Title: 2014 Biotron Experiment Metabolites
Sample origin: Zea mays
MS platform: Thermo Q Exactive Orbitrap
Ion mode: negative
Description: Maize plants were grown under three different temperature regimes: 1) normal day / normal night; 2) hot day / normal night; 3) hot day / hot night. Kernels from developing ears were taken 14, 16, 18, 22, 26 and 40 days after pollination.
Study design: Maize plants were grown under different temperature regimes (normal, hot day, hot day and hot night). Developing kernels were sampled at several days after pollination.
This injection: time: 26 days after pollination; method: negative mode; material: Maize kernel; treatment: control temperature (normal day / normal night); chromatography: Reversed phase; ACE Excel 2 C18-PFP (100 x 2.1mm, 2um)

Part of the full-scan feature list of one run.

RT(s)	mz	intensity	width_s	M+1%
866	140.9861	1.8e5	5	-
866	985.6104	5.5e4	30	-
866	449.2194	5.0e4	4	21
867	307.1950	3.4e5	6	18
867	267.1961	9.1e4	5	-
867	375.1818	3.4e4	5	-
868	113.1101	3.9e4	4	-
868	435.2513	9.3e4	13	-
871	425.2574	2.6e5	5	24
871	140.9861	1.7e5	3	-
871	986.6160	3.6e4	22	-
872	469.2830	1.3e5	5	28
872	100.9607	8.1e4	74	-
873	513.3106	5.5e4	4	26
874	140.9861	1.8e5	2	-
874	870.5468	6.4e4	112	-
875	90.9938	3.9e4	7	-
875	112.9723	8.0e4	22	-
876	286.9438	2.3e5	5	15
876	290.9383	7.3e4	5	14
877	140.9861	1.9e5	2	-
877	257.2123	6.1e4	6	17
877	314.2413	3.4e4	6	-
878	271.2275	3.3e4	5	-
879	269.2121	9.6e4	6	20
879	465.3069	4.0e4	6	26
880	480.3095	5.2e4	4	32
880	140.9861	1.9e5	5	-
880	369.2200	8.0e4	26	-
881	308.2228	5.0e4	5	-
881	255.1966	4.0e4	5	-
882	253.1268	2.6e5	6	15
883	447.2522	1.8e5	23	-
883	113.0174	4.9e4	5	-
883	281.2118	3.8e4	6	-
883	341.2332	4.9e4	6	-
884	445.2987	1.0e5	16	-
884	146.9659	4.4e4	76	-
884	363.2148	8.5e4	6	-
884	277.1440	5.6e4	5	16
